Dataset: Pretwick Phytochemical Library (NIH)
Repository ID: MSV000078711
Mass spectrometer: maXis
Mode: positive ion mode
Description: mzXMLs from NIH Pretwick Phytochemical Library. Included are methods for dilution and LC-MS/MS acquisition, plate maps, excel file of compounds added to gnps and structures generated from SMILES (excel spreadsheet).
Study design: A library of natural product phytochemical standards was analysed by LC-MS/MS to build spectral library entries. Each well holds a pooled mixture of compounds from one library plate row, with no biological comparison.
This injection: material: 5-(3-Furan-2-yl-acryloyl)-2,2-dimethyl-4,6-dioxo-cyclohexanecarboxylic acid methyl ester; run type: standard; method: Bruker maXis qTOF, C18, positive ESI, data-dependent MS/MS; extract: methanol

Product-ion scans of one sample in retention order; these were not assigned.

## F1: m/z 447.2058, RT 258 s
strong (>30%): 156.0928 171.0009 187.0757 213.8582 218.9375 241.8278 245.1662 251.9149 273.1480 298.8555 329.8300 330.2566 365.2886 430.2957 435.2598 440.7661
medium (5-30%): 103.1070 203.8158 227.2755 266.0912 387.2954

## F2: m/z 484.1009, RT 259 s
strong (>30%): 189.0547 207.0654 221.0427 222.0458 377.0643
medium (5-30%): 128.0614 144.0394 154.0753 173.0621 175.0375 177.0178 179.0595 188.0570 190.9931 191.0408 203.0607 206.0202 208.0710 209.0100 210.0120 225.0338 285.2721 294.0514 340.0940 382.0960 383.1072 407.1341 439.2215

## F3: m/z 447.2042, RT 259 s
strong (>30%): 114.0425 179.9612 182.2350 182.9261 216.8254 225.0010 266.8856 273.1481 324.2049 325.2306 337.7162 341.1739 359.2619 381.2757 445.2692
medium (5-30%): 336.9486

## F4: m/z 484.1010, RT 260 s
strong (>30%): 165.0533 189.0542 191.0001 192.0003 207.0651 221.0446 377.0635 407.1116
medium (5-30%): 103.0505 117.0676 118.0386 134.9950 140.9274 145.0589 174.0340 177.0662 183.0476 200.0573 203.0603 206.0201 207.0418 213.1981 221.0739 222.0501 332.0640 357.0898 363.0822 394.1342

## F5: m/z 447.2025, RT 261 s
strong (>30%): 185.9506 203.8074 227.0066 230.8631 259.3159 265.1459 276.1396 300.8579 341.0013 341.1741 403.0846 432.1226 443.8343 445.2736

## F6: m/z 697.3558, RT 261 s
strong (>30%): 282.1545 283.1499 416.3516 417.3601
medium (5-30%): 98.0242 98.0932 109.1049 138.9428 156.9369 175.1087 243.9246 272.2050 397.8315 398.3482 399.3414 403.0247 408.3319 419.1849 422.0257 424.8022 433.3480 439.2051 448.9305 476.9274 477.9406 504.1030 563.8511 565.0947

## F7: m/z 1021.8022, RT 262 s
strong (>30%): 203.0666 295.0149 481.8210 522.2990 601.0466 740.8851 743.3194 793.0281 821.0129 857.1977 943.9901 945.0099
medium (5-30%): 257.0775 323.1347 329.2343 457.5232 496.9925 560.2610 561.0385 594.9971 596.6586 619.7502 660.5825 689.7257 776.1929 917.6976 922.0556 964.7198

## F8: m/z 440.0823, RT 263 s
strong (>30%): 176.1093 191.0330 218.0803 219.0645 234.1118
medium (5-30%): 107.9687 115.0566 116.0514 146.1515 160.0715 163.0997 164.0083 176.0094 177.0074 177.0578 178.0283 189.0766 192.0347 192.0685 193.0514 203.0997 204.0997 206.0468 232.0774 235.1104 236.1303 329.8557 357.0966

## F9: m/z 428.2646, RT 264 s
strong (>30%): 112.1150 113.1158 135.0043 147.1227 160.9868 225.0968 227.1209 276.9375 295.2166 312.1360 317.8439 325.2166 331.2090 382.2950 398.3481 410.3476
medium (5-30%): 225.0281

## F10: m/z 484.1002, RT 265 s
strong (>30%): 190.9971 206.0207 221.0441
medium (5-30%): 133.0653 191.0702 207.0229 209.0069 222.0473 224.0308
weak (<5%): 161.0595 165.0532 189.0560 192.0015 192.0731 193.0046 204.0757 223.0488 425.1266

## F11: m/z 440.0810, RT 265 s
strong (>30%): 152.9043 173.0737 175.9943 176.0012 176.0951 177.0577 181.0817 190.0767 191.0338 192.0326 194.0511 219.0909 235.1085 295.1960 297.1414 297.9104 341.2331 359.3491 366.0882 371.1784
medium (5-30%): 101.9675 219.0526 252.8874 268.8271

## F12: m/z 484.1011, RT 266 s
strong (>30%): 190.9974 206.0210 221.0445
medium (5-30%): 191.0698 207.0249 209.0073 222.0470
weak (<5%): 133.0277 133.0636 161.0598 163.0019 192.0011 224.0318 454.1436
